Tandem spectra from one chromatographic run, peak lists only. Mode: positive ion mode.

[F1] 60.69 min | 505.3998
peaks = [(109.0916, 21), (121.0312, 30), (123.1044, 57), (125.0986, 47), (139.1269, 32), (179.2197, 27), (205.2516, 21), (211.1397, 21), (218.2099, 25), (219.2394, 21), (235.2280, 19), (237.2339, 22), (263.3218, 23), (265.3327, 27), (266.3284, 29), (298.3719, 51), (299.3226, 54), (333.3405, 22), (445.4793, 59), (447.4670, 66), (459.5567, 54), (463.6953, 28), (469.6559, 50), (473.5696, 33), (475.3877, 23), (486.7718, 100), (495.4954, 19), (497.1019, 53)]

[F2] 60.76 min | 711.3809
peaks = [(319.3150, 30), (337.3220, 100), (340.0125, 31), (564.6575, 20), (565.6044, 5), (586.5961, 16), (587.5533, 7), (665.5433, 5), (666.5469, 8), (692.5278, 6), (693.5840, 17), (694.3768, 40)]

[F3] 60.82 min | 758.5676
peaks = [(184.0280, 100), (617.7385, 13), (698.6638, 5), (699.6298, 16), (740.8558, 5)]

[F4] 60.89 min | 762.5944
peaks = [(184.0735, 100), (185.0770, 13), (186.0777, 4), (294.3156, 14)]

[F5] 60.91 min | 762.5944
peaks = [(184.0200, 100), (184.9929, 17), (186.0958, 4), (294.3343, 16)]

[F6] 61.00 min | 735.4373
peaks = [(184.0117, 100), (184.9917, 10), (322.0271, 22), (361.4174, 36), (379.4379, 89), (717.8587, 10), (718.4976, 22)]

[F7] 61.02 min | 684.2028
peaks = [(147.0662, 10), (149.0454, 70), (167.0560, 13), (207.0331, 11), (209.0123, 5), (221.0853, 63), (222.0856, 8), (223.0647, 9), (225.0437, 60), (226.0439, 8), (239.0957, 23), (267.0000, 16), (281.0521, 28), (282.0526, 6), (285.0104, 52), (286.0105, 9), (299.0627, 24), (324.9875, 15), (341.0188, 100), (342.0191, 25), (355.0713, 33), (356.0720, 9), (359.0294, 98), (360.0297, 24), (400.9860, 23), (401.9865, 7), (418.9965, 9), (429.0898, 5)]

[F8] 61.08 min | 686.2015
peaks = [(149.0450, 59), (221.0846, 72), (222.0852, 19), (223.0799, 21), (225.0435, 51), (226.0429, 12), (227.0394, 15), (239.0955, 26), (266.9996, 11), (281.0511, 21), (283.0491, 12), (285.0099, 26), (287.0067, 16), (299.0622, 16), (341.0179, 91), (342.0183, 49), (343.0159, 86), (355.0706, 64), (356.0713, 38), (357.0680, 76), (359.0289, 92), (360.0290, 52), (361.0265, 100), (402.9826, 20), (429.0887, 26), (430.0900, 22), (431.0875, 58), (477.0020, 13)]

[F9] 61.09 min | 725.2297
peaks = [(184.1026, 6), (186.2321, 6), (361.3309, 12), (362.4463, 9), (364.3531, 67), (365.3979, 18), (425.4460, 7), (459.4516, 7), (542.7133, 9), (577.6636, 11), (578.6758, 14), (579.6978, 10), (592.7811, 8), (600.7165, 100), (601.6299, 92), (605.7056, 7), (609.0150, 6), (626.8050, 10), (627.6706, 37), (666.6432, 84), (667.5954, 11), (668.8191, 11), (669.6786, 16), (681.5660, 23), (682.6952, 7), (706.9504, 18), (707.6944, 43), (708.6744, 12)]

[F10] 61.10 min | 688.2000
peaks = [(149.0449, 51), (151.0418, 23), (221.0844, 46), (222.0851, 21), (223.0805, 33), (225.0435, 31), (227.0397, 28), (283.0488, 17), (287.0072, 18), (301.0592, 16), (341.0172, 28), (342.0178, 37), (343.0153, 90), (344.0158, 37), (345.0139, 34), (355.0701, 21), (356.0715, 29), (357.0677, 71), (358.0677, 34), (359.0344, 33), (359.0577, 32), (360.0295, 36), (361.0264, 100), (362.0267, 40), (363.0241, 36), (431.0876, 37), (432.0875, 23), (433.0850, 32)]

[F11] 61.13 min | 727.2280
peaks = [(364.4239, 6), (414.4047, 12), (415.2896, 6), (418.8265, 5), (481.4838, 5), (563.6429, 4), (602.6028, 18), (604.6993, 5), (628.7428, 4), (667.7183, 28), (668.6989, 13), (669.6552, 4), (683.6294, 100), (684.6555, 50), (708.8710, 15), (709.7918, 19)]

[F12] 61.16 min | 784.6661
peaks = [(146.9818, 13), (184.0734, 100), (264.2685, 5), (579.5342, 6), (601.5159, 12), (725.5040, 10)]

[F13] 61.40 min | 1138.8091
peaks = [(632.7486, 14), (633.7461, 23), (634.8057, 29), (652.7800, 6), (796.7949, 6), (957.9542, 4), (958.8992, 14), (976.9812, 7), (1120.8718, 100)]

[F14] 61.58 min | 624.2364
peaks = [(147.0660, 7), (149.0452, 41), (167.0558, 6), (207.0328, 13), (209.0120, 4), (221.0849, 100), (225.0435, 66), (239.0955, 40), (281.0517, 28), (295.1036, 40), (299.0623, 27), (313.1145, 5), (355.0709, 10), (369.1227, 13)]

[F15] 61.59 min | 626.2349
peaks = [(147.0657, 8), (149.0449, 53), (150.0438, 6), (151.0416, 12), (167.0555, 9), (207.0324, 15), (209.0278, 5), (221.0845, 100), (222.0850, 31), (223.0811, 39), (225.0432, 73), (226.0432, 20), (227.0395, 30), (239.0951, 43), (240.0960, 12), (241.0918, 16), (281.0515, 21), (282.0514, 10), (283.0485, 15), (295.1032, 27), (296.1039, 12), (297.1005, 21), (299.0621, 21), (300.0617, 8), (301.0588, 16), (357.0676, 7), (369.1218, 5), (371.1207, 9)]

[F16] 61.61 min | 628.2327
peaks = [(221.0715, 31), (222.0851, 23), (223.0584, 42), (224.0800, 10), (225.0616, 12), (239.0384, 7), (241.0721, 9), (269.2377, 14), (287.2653, 12), (295.1434, 23), (296.1576, 23), (297.1268, 48), (298.1236, 18), (299.1318, 16), (341.3831, 100), (342.3865, 15), (369.1750, 9), (370.2018, 17), (371.1987, 47), (372.1986, 24), (373.1864, 28), (445.2396, 11), (446.2796, 10), (447.2036, 13), (521.2245, 7), (609.6092, 15), (610.4920, 34), (611.2895, 88)]

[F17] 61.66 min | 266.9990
peaks = [(95.0748, 14), (97.1353, 11), (111.0374, 13), (125.0615, 12), (137.8784, 12), (167.0303, 19), (175.0157, 5), (179.1632, 15), (207.1995, 5), (209.1538, 24), (221.1670, 13), (223.0903, 11), (249.1876, 100), (251.2157, 6)]

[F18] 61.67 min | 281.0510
peaks = [(141.1391, 6), (149.1250, 6), (155.1696, 5), (163.0576, 6), (168.8736, 5), (179.1617, 7), (181.1205, 5), (182.0894, 6), (183.0600, 7), (193.1559, 6), (197.1815, 9), (205.1337, 5), (206.2032, 6), (207.1467, 4), (209.2171, 7), (210.2618, 5), (211.1101, 5), (220.1861, 9), (221.2461, 7), (225.1877, 9), (238.2677, 9), (245.2071, 14), (254.2654, 7), (262.2254, 10), (263.1835, 100), (264.3108, 18), (267.0732, 24), (269.3145, 7)]

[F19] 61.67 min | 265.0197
peaks = [(222.9769, 13), (223.9782, 8), (224.9792, 1), (249.9943, 1), (265.0201, 100)]

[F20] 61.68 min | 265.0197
peaks = [(95.0958, 6), (110.9707, 13), (121.1366, 6), (123.0662, 12), (132.0744, 26), (133.0988, 61), (136.9257, 19), (151.1205, 10), (181.0321, 11), (189.2171, 10), (204.1223, 10), (206.2377, 23), (209.2450, 8), (223.2186, 16), (247.2950, 100), (248.2319, 8)]

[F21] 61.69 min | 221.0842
peaks = [(73.0878, 100), (90.9688, 7), (123.1126, 4), (125.1217, 13), (137.1054, 16), (139.0547, 9), (143.0501, 7), (149.1485, 4), (150.9776, 15), (163.1450, 18), (165.1070, 6), (177.0823, 10), (185.0602, 21), (193.2026, 29), (203.1898, 67), (204.8706, 22), (207.0768, 20), (209.1061, 14)]

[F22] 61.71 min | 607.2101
peaks = [(221.1451, 4), (266.3264, 4), (295.0768, 4), (495.3472, 10), (551.4048, 100), (588.6574, 24), (589.6715, 17)]

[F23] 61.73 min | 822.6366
peaks = [(184.0548, 100), (639.7192, 7), (681.7625, 9), (762.7667, 10), (763.7133, 36)]

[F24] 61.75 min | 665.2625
peaks = [(342.3923, 5), (552.5309, 9), (553.4164, 16), (608.4164, 47), (609.4957, 100), (630.5712, 9), (646.9654, 11), (647.7349, 20), (648.6635, 27)]

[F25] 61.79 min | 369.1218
peaks = [(147.0658, 18), (149.0450, 100), (167.0555, 16), (225.0433, 5), (281.0513, 46), (299.0620, 43)]

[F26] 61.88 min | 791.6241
peaks = [(184.0736, 100), (185.0771, 29), (186.0778, 18)]

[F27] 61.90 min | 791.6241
peaks = [(184.0131, 100), (185.0372, 30), (186.0139, 15)]

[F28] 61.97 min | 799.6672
peaks = [(183.9989, 100), (184.9701, 5), (658.7175, 14), (739.6180, 4), (781.7789, 18)]

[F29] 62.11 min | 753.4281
peaks = [(361.3321, 14), (362.2811, 14), (364.3973, 8), (365.3990, 8), (390.3728, 4), (392.3202, 64), (393.3502, 43), (414.3027, 13), (441.3449, 5), (459.3137, 5), (612.6641, 11), (627.6411, 11), (628.7360, 100), (629.6714, 48), (655.6838, 4), (668.7589, 7), (693.6035, 6), (694.6303, 15), (709.6381, 81), (710.6131, 55), (734.6257, 12), (735.7247, 20), (736.6974, 4)]

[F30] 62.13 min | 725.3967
peaks = [(340.1014, 28), (351.3996, 100), (707.9531, 8), (708.6075, 30)]

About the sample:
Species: Homo sapiens
MS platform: LTQ Orbitrap Velos
Run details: method: lipidomics LC-MS/MS, positive mode, HSS T3, LTQ Orbitrap Velos; time: 0 h; material: primary lung fibroblasts; treatment: icMERS-CoV infection
Project: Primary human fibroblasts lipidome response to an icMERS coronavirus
